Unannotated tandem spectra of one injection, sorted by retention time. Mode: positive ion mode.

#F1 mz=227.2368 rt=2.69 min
M/Z|Abundance
127.0532|307
135.0725|357
139.0543|602
141.0675|543
148.9699|381
150.1356|486
151.0106|963
157.0272|781
162.9485|352
165.1099|388
167.0897|668
176.9983|328
182.0843|534
183.0330|1884
184.0266|784
190.9164|356
209.0168|10000
209.9929|374

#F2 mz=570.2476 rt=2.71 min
M/Z|Abundance
344.9948|327
448.9814|449
462.9841|395
489.0539|481
489.9522|326
506.1193|1103
507.0246|10000
507.9508|2605
509.0020|1755
511.9496|2563
512.9653|780
551.9643|2688
552.9781|638

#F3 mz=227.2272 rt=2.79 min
M/Z|Abundance
121.1416|326
135.0283|309
141.0850|612
151.0128|357
157.1161|1277
163.0625|1257
167.0031|653
177.0622|466
183.0405|2212
190.9976|436
209.0378|10000

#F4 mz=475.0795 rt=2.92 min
M/Z|Abundance
233.0818|750
247.9906|546
249.0112|10000
249.9944|1868
264.9612|570
287.2753|726
377.8817|614
410.8893|735
412.9643|621
414.1132|894
415.2074|1066
416.0868|831
430.0922|556
450.4599|798
455.2860|592
456.1504|1366
457.2351|1201
472.7660|765

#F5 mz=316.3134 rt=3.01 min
M/Z|Abundance
102.1077|10000
103.0915|379
108.0226|435
115.0836|401
123.1373|2896
184.1917|470
209.0284|1542

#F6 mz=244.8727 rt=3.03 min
M/Z|Abundance
120.0538|10000
151.1104|2520
152.8682|909
156.9921|1693
169.0026|665
172.0134|1171
183.0372|9922
184.1112|674
186.1931|8115
199.1058|1586
201.0032|3103
212.0138|1675
214.9570|2097
215.1437|1310
216.1738|770
217.0521|5674
225.0341|4075
226.0407|889

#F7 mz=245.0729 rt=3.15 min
M/Z|Abundance
120.0591|6499
131.0545|899
153.0968|1069
157.0661|1687
182.9728|5083
183.9403|1294
185.0274|787
186.2043|10000
199.1031|876
201.0402|1952
212.0159|7837
215.1265|3020
217.0202|4539
224.9697|3005
226.1496|1787
227.0835|1594
227.8030|1004
228.1182|1532

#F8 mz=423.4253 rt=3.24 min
M/Z|Abundance
212.1494|920
313.0322|1136
325.8924|10000
332.0120|828
336.0604|2878
357.0957|914
362.0263|878
365.1331|1371
379.1535|3523
381.9889|1119
382.1974|1379
387.1656|2368
399.8105|869
404.0496|1301
404.9442|1862
405.1954|1143
405.9680|966
406.9310|1029

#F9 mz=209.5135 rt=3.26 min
M/Z|Abundance
105.0954|4329
123.0113|5698
125.0221|2585
132.0527|1144
133.0843|1423
134.8994|1929
159.0842|1705
164.9904|1384
166.1152|1068
181.0827|7324
189.2130|5273
191.0213|10000
191.2131|1278
193.9279|1306
200.0532|2764
201.1782|2642

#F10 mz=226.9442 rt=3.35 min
M/Z|Abundance
124.9770|781
127.9792|437
135.0351|574
136.9939|363
138.9623|340
151.0149|369
154.9877|501
163.0147|837
164.9564|373
167.0029|1153
181.0155|1305
183.0623|7090
195.0162|2266
207.1340|792
208.0571|396
209.0423|10000

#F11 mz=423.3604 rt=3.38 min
M/Z|Abundance
278.1480|4458
291.0256|3105
321.2368|3184
334.0301|3208
334.2068|3357
361.1426|10000
362.9628|3403
364.1170|3823
379.1780|4988
380.1789|3782
382.0995|6377
387.1327|3230
401.8860|3049
404.0565|5200
405.0487|7852
405.2461|5205
405.8655|5161
417.6826|4690

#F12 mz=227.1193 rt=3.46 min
M/Z|Abundance
103.9907|549
105.0848|498
111.0842|575
127.0533|519
134.9698|822
141.0342|3257
150.9959|2192
153.0718|1606
163.1189|779
164.9430|962
166.9916|2759
177.1595|1110
183.0642|2664
191.1281|1068
194.9867|945
200.8967|491
207.9381|569
209.0660|10000

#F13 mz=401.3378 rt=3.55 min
M/Z|Abundance
133.1045|10000
145.0731|3667
147.0809|803
163.1012|924
171.0392|892
177.0638|3347
189.0374|2389
195.0260|2600
207.0864|2905
215.0052|1345
239.1415|1760
251.1245|3406
295.0612|1621
313.0961|4202
339.0879|1012
357.1560|3274
383.1141|1742
383.9729|667

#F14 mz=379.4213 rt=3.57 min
M/Z|Abundance
111.8970|2622
149.0533|2345
163.9906|2239
171.1165|2717
189.0451|3713
256.9523|4326
267.8342|2649
287.2093|3044
333.1431|4370
334.0726|4690
335.2391|2498
356.0569|2333
359.4121|3931
360.8630|4412
361.1322|6172
362.1942|10000
363.9279|5620
367.0203|5815

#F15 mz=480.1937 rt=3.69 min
M/Z|Abundance
183.0765|1704
209.0214|2441
210.0820|331
227.0781|10000
228.0618|720
358.9572|565
365.9814|434
367.0334|1661
444.9672|598
456.9827|575
462.1036|490
462.7357|571
463.0552|1145
463.9725|424
465.0157|334

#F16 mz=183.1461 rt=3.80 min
M/Z|Abundance
121.9281|868
136.9274|412
141.1265|3086
149.0684|10000
150.0524|457
151.0486|6836
165.0039|754
167.1157|419

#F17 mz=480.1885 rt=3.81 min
M/Z|Abundance
167.0317|470
183.0771|1077
185.1278|359
209.0472|2032
210.0139|304
227.0482|10000
228.0832|758
367.0227|1470
368.0583|321
445.0646|414
446.0555|361
462.9748|1772
465.1082|475

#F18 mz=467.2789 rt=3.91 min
M/Z|Abundance
209.0794|1558
227.1070|2283
291.0706|995
302.1783|931
351.0733|3208
352.0533|1904
366.9823|959
379.0635|1059
421.0548|2034
422.0384|1044
423.1255|10000
424.0519|2427
433.0438|969
443.0782|1396
446.2704|1371
447.1919|7651
448.2532|3799
449.9850|1230

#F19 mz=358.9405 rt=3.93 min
M/Z|Abundance
133.0225|1327
144.0455|867
146.1251|936
167.0528|1267
209.0542|10000
211.0495|1830
215.2387|938
227.0422|1675
251.0776|1289
256.9884|1163
271.9586|1248
295.8267|892
313.0667|1277
315.0898|856
315.7967|915
338.9500|1227
341.1519|1302
350.0097|973

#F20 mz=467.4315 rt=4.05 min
M/Z|Abundance
209.0153|3628
227.0302|3699
228.0533|2817
285.8976|2798
300.0531|3035
317.0758|4661
353.0499|7388
362.1155|2749
379.0135|3071
381.0725|4038
395.0532|4468
402.2406|3425
423.0276|10000
423.2068|7007
424.0840|4631
425.0531|4707
436.0220|2910
448.1424|2903

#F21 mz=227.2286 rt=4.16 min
M/Z|Abundance
131.0457|446
141.0531|448
152.9897|300
163.0524|920
167.0701|1986
170.9899|357
177.1026|1091
182.9837|10000
184.1797|685
189.9909|403
191.0287|632
194.8975|1049
209.0593|4824

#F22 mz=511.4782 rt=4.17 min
M/Z|Abundance
219.1067|2450
227.1469|886
285.9282|999
291.1010|1017
352.0325|867
389.1494|1888
391.9907|977
397.4281|2700
405.1474|1348
421.3656|1158
422.4608|1478
431.9281|1019
449.2315|1197
465.0847|1450
467.2029|10000
468.1651|2167
482.0858|1005
494.1331|3962

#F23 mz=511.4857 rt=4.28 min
M/Z|Abundance
243.8032|2944
302.1440|3159
334.1727|5103
341.9592|2856
346.7097|4263
389.1198|2876
402.9670|2949
405.1468|2683
449.1723|6235
464.0222|3140
464.2776|3179
467.3213|7817
469.1158|4241
470.0863|3264
480.0601|3198
481.9419|2849
493.0161|10000
493.3397|4055

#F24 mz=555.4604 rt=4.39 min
M/Z|Abundance
245.0533|1615
287.1734|2155
303.7406|2212
314.0219|2172
335.1782|1486
343.8644|1936
347.4300|2449
466.0045|3157
472.9592|1864
490.0469|2188
491.0222|2415
491.9626|1855
493.1864|1853
495.8071|1689
511.2241|10000
512.2230|2952
534.7577|1573
537.2197|4531

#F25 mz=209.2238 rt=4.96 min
M/Z|Abundance
103.0318|1322
105.0941|1282
119.1373|771
123.0874|3254
132.9296|1005
135.0844|2017
137.0517|435
146.9588|302
149.0232|997
150.0218|707
151.0467|598
163.1074|3818
166.9865|580
177.0608|1400
181.0665|598
191.0258|10000

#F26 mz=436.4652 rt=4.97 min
M/Z|Abundance
209.0301|10000
210.0525|1074
227.9602|371
263.1155|347
332.0365|5391
333.1143|361
341.3555|1105
342.0413|480
342.8208|444
344.0396|1031
344.4265|380
344.8563|456
346.8835|367
351.7083|888
383.3705|2479
383.8747|772
384.0910|1025
424.0396|415

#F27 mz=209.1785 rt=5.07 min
M/Z|Abundance
101.0808|526
105.0994|1599
107.1251|510
122.9959|2405
133.0378|2896
135.0781|2534
147.0321|858
149.0362|475
151.0444|2537
159.0003|1183
160.9572|559
163.0729|3770
165.0755|938
167.0682|558
177.0305|2260
181.0199|645
191.0505|10000
192.9804|492

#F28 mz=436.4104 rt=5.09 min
M/Z|Abundance
209.0622|10000
210.0758|1407
213.0777|1554
226.9449|538
311.0350|599
331.1193|451
332.0396|4338
333.0148|1724
334.0487|816
341.8430|444
342.8947|646
344.1283|643
345.0900|597
383.0830|674
383.3627|916
384.1194|473
418.0702|493
419.1661|962

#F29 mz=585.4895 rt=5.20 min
M/Z|Abundance
192.9866|10000
208.0359|1652
208.9278|1238
282.9132|8354
283.8588|1144
284.9184|1613
298.9704|2419
302.0676|1296
315.9113|1170
317.9672|1083
318.8262|1188
321.0065|5752
321.9202|1377
356.8902|2203
358.9860|1754
360.9309|3792
362.9211|1329
396.8998|1859

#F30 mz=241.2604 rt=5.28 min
M/Z|Abundance
123.0339|2302
125.0116|397
127.0912|1816
137.0528|1103
141.0252|3933
149.0312|638
150.9993|739
152.9815|385
155.0074|2952
165.0789|3323
167.0428|2534
169.0487|3789
176.9154|1322
181.0212|963
183.0769|1411
191.0064|4363
209.0129|10000

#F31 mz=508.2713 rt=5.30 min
M/Z|Abundance
197.0837|1926
209.0369|7451
264.9940|10000
269.0386|2949
355.9921|2490
358.9711|2827
367.0188|3301
388.0569|6362
395.9602|1892
396.7094|1971
399.2395|2025
400.9602|3708
411.2921|2172
434.1974|2386
472.1989|1923
479.0079|2893
490.2014|9341
498.6909|4922

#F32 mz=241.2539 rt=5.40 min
M/Z|Abundance
123.0935|2238
127.0399|1134
137.0279|1210
141.0296|4756
151.0169|692
153.0583|1146
155.0519|4150
164.9965|4055
167.0240|3667
169.0282|4319
171.0079|587
177.0574|1660
181.0334|2410
183.0440|2439
191.0246|3479
195.0331|569
209.0429|10000
223.0445|523

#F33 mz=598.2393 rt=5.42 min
M/Z|Abundance
193.0497|1864
314.9713|1382
357.0480|10000
357.9992|4277
387.9141|3662
388.9972|1930
390.1206|2231
410.0951|2769
422.1630|3040
511.1646|2140
535.9893|1509
537.1602|1747
550.0211|1661
550.9459|1511
555.2064|4055
578.2623|2091
579.2401|8999
581.1036|1943

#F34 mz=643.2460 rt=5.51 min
M/Z|Abundance
434.1373|786
436.1076|480
454.7497|409
460.1197|573
486.1399|960
487.0974|992
488.0555|1302
488.4764|484
489.1410|719
493.1948|878
504.0819|816
595.9277|443
598.8396|489
599.1737|1545
600.2162|703
623.1401|10000
624.1535|6509
625.1321|2045

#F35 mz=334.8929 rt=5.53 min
M/Z|Abundance
141.0334|1072
153.0172|1710
195.0452|10000
209.0634|779
289.0724|742
291.0433|515
293.0269|1669
315.0873|606

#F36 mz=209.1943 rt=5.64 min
M/Z|Abundance
105.0776|1307
107.0215|435
109.0842|504
123.0607|4604
135.0289|1978
137.0857|1562
147.0267|707
149.1047|999
159.0169|1425
163.0241|2316
163.1337|480
165.0722|1688
167.0154|2465
176.9925|2615
181.0691|1210
191.0320|10000
192.1894|738
192.8426|394

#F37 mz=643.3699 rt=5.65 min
M/Z|Abundance
292.9913|1930
417.1030|1930
434.1008|2202
435.1411|2903
462.9959|1899
481.0596|2430
488.1160|1807
493.2028|1913
556.1826|1885
581.2910|1880
599.2433|7697
600.1998|3629
623.1615|9930
624.1116|10000
625.1697|6803
625.8492|3060
626.1202|1783
641.2858|2406

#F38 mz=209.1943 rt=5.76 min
M/Z|Abundance
105.0863|871
107.1468|724
123.0675|4487
133.0357|2019
135.0857|2327
137.0745|812
147.0364|1014
150.0405|921
151.0847|1514
159.1500|1110
163.0183|2018
163.1913|857
165.0554|2172
166.9890|2115
177.0015|1777
181.0287|1346
191.0516|10000
193.0218|814

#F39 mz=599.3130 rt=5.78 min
M/Z|Abundance
389.8662|3200
391.0552|3573
391.9330|2641
417.2107|3134
466.1083|2272
467.2484|2641
493.2574|6686
506.9947|2406
537.1482|4089
555.2787|10000
555.9235|2840
563.0342|2788
566.2621|3328
578.4446|2827
579.1808|2809
580.1050|9963
580.8840|2618
583.1393|2392

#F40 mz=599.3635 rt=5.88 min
M/Z|Abundance
276.1634|2564
374.1537|4796
393.0225|2672
406.4909|3073
467.1641|3510
485.9897|3472
511.2255|3601
512.2587|2781
537.2001|4405
555.2700|10000
558.0842|3364
560.1473|3659
577.5049|2606
580.1475|7289
581.2404|4496
582.1121|4405
583.1742|4003
597.3665|3656

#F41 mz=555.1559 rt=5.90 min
M/Z|Abundance
202.0770|1390
209.0489|1843
345.0660|10000
346.0912|9224
347.0657|2365
348.1217|1562
391.1852|1401
394.2424|1560
448.9842|2399
491.0529|2290
493.0853|2148
511.2206|6045
528.2397|1523
533.9910|1396
536.1042|2683
536.8657|1500
537.2151|2581
538.0154|1394

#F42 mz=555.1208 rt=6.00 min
M/Z|Abundance
345.0106|10000
346.1042|7163
347.0676|3916
348.0192|6230
352.1501|2832
391.1414|5454
446.9791|3218
467.1203|3062
490.9171|5527
493.0989|3784
509.1706|2452
511.1528|5645
512.1447|2671
517.2191|2571
535.1874|6260
535.8017|3452
536.1448|6367
537.2880|6709

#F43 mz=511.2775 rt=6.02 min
M/Z|Abundance
301.0278|4910
301.9439|6333
303.0745|5430
304.0874|3015
328.0357|2939
335.0980|2998
403.8983|3247
405.1198|3188
422.1788|3171
451.1405|4893
465.2299|3479
466.9888|4888
467.2384|5728
478.1391|3125
479.0458|4827
492.1610|10000
493.1184|7188
494.2372|8164

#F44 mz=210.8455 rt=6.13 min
M/Z|Abundance
123.0162|10000
133.1053|688
135.0527|465
159.0531|2103
163.0284|1628
165.0827|4412
177.0897|1141
181.0524|712
191.0661|8818
192.0213|476
193.1142|318

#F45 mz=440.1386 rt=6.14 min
M/Z|Abundance
211.0269|3486
212.0257|1206
231.0138|10000
233.0272|2820
334.0679|3325
335.1040|1412
345.0068|1637
345.8850|1647
346.0981|1461
346.9098|2352
349.2208|2430
355.3665|1357
357.1060|1328
386.9398|3767
387.2311|2788
389.0935|1285
397.9362|1548
425.1780|1675

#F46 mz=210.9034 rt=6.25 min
M/Z|Abundance
105.0818|1154
121.1143|681
123.1636|2737
132.9949|935
135.0426|962
137.0354|453
145.0218|301
146.8353|382
149.0573|1166
159.1118|1093
163.0337|2139
165.0435|944
167.0443|549
177.0415|1963
181.0381|597
191.0175|10000
192.0739|391

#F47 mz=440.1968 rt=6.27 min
M/Z|Abundance
209.0441|1076
231.0277|10000
232.0046|557
233.0362|826
353.3276|399
379.1685|750
394.0828|500
395.1509|875
396.1272|752
407.0746|757
408.0674|663
420.2137|506
421.2052|1377
422.0096|421
422.2201|466
423.1676|798
429.7227|985
432.1508|581

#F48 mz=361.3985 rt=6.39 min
M/Z|Abundance
179.0218|983
190.9555|343
205.0315|1371
209.0439|803
221.0094|2722
221.9841|417
230.9868|3403
246.9978|10000
247.9902|1687
248.9917|1821
249.1046|311
318.9709|546
324.0055|372

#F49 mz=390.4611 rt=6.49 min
M/Z|Abundance
193.0351|4038
194.0376|342
198.0947|302
322.0880|10000
323.0881|1914
334.0405|1481

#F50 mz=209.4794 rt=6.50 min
M/Z|Abundance
105.1079|1923
117.0729|1511
122.1110|1105
123.0923|2408
129.1154|778
131.0565|695
133.0793|1716
135.0634|2930
137.0136|972
149.1065|1031
151.0647|705
163.0163|4851
164.9307|825
165.8967|719
166.9621|3755
177.0137|5308
191.0142|10000
192.9417|827

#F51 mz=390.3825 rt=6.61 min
M/Z|Abundance
193.0156|4438
194.0236|426
198.1189|356
320.1198|349
322.0975|10000
323.1026|2499
334.0746|1743
335.1411|591

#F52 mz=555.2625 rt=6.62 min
M/Z|Abundance
336.9125|2047
346.0872|2969
423.1769|3394
467.2300|2374
493.0081|2502
495.2921|2244
503.0021|2747
511.1952|9570
512.0328|2200
517.2963|2316
517.5325|2517
518.4103|2727
535.3286|10000
536.1791|5981
537.3394|8599
538.1726|4961
544.2147|4480
553.2043|2825

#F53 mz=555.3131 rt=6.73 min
M/Z|Abundance
193.0201|1991
215.1012|2021
345.0983|2690
345.9900|2112
347.1389|4321
405.0935|2028
446.9287|2263
467.1222|2480
494.0141|2668
494.2151|2175
511.2398|4673
517.3337|5366
518.3644|2139
519.2911|2003
535.3590|9585
536.2719|10000
537.2023|4607
538.2514|2993

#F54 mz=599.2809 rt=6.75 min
M/Z|Abundance
322.2808|2761
324.0794|3661
346.9225|3600
349.7878|3857
390.1254|10000
393.1560|2816
423.1615|3458
456.0491|3000
511.3191|2838
532.1034|5993
533.1071|2455
552.9911|2502
555.2209|8590
579.2627|4425
580.2970|6017
580.8713|3191
581.2560|6041
582.0495|6167

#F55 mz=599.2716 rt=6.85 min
M/Z|Abundance
324.0269|2144
390.1803|10000
391.1596|2014
397.9635|1920
449.2046|2334
493.0342|1979
493.3961|3631
532.2709|3018
537.2234|2033
538.0682|3527
539.2258|2859
555.2094|7668
567.2839|2036
571.0168|2561
579.3608|3941
580.1279|3709
581.1431|3631
582.2747|2319

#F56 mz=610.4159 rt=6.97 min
M/Z|Abundance
210.0575|314
332.1258|318
334.0950|3071
402.1683|1102
403.1350|312
418.1719|516
542.1329|10000
543.1383|4124
544.1398|459

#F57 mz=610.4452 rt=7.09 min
M/Z|Abundance
332.0640|455
333.1736|516
334.1276|2429
401.1348|521
402.1366|909
403.1798|540
489.0617|549
506.0363|831
542.1544|10000
543.1641|3411
544.1113|984
548.0906|403
549.8177|426
555.2306|551
566.1384|726
591.2366|509
592.3110|731
593.2594|909

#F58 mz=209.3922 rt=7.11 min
M/Z|Abundance
123.0448|4907
131.0732|905
132.0974|1137
133.0387|2891
135.0715|4260
137.0947|718
139.1591|1454
149.0558|2467
151.0939|925
158.9564|1473
163.0895|6260
164.0531|682
165.0745|2664
166.9354|2698
177.0580|3342
181.1373|782
191.0037|10000
191.9536|896

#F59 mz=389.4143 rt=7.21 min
M/Z|Abundance
207.0804|1660
249.0723|10000
250.0297|1434
347.0536|1613
348.0997|377

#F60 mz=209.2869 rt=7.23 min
M/Z|Abundance
109.0775|1285
118.9905|1830
123.0782|3870
133.0402|2588
135.0984|3513
137.1553|793
138.9635|2484
140.9282|1198
142.9907|1127
148.9543|3127
150.0531|1052
151.0915|2024
161.0017|1948
163.0436|3696
165.1130|5098
166.9944|2117
177.0219|5679
191.0426|10000

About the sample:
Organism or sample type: Fungi
Mass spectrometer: amaZon X
Study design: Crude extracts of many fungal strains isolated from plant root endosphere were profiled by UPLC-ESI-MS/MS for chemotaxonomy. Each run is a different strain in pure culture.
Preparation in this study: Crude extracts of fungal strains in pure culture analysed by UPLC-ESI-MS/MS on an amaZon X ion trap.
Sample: method: UPLC-ESI-MS/MS, amaZon X; material: crude extract of pure fungal culture; setting: root endosphere isolate
Data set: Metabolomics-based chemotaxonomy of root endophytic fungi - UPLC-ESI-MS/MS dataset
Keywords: Endophytes, Fungi
MassIVE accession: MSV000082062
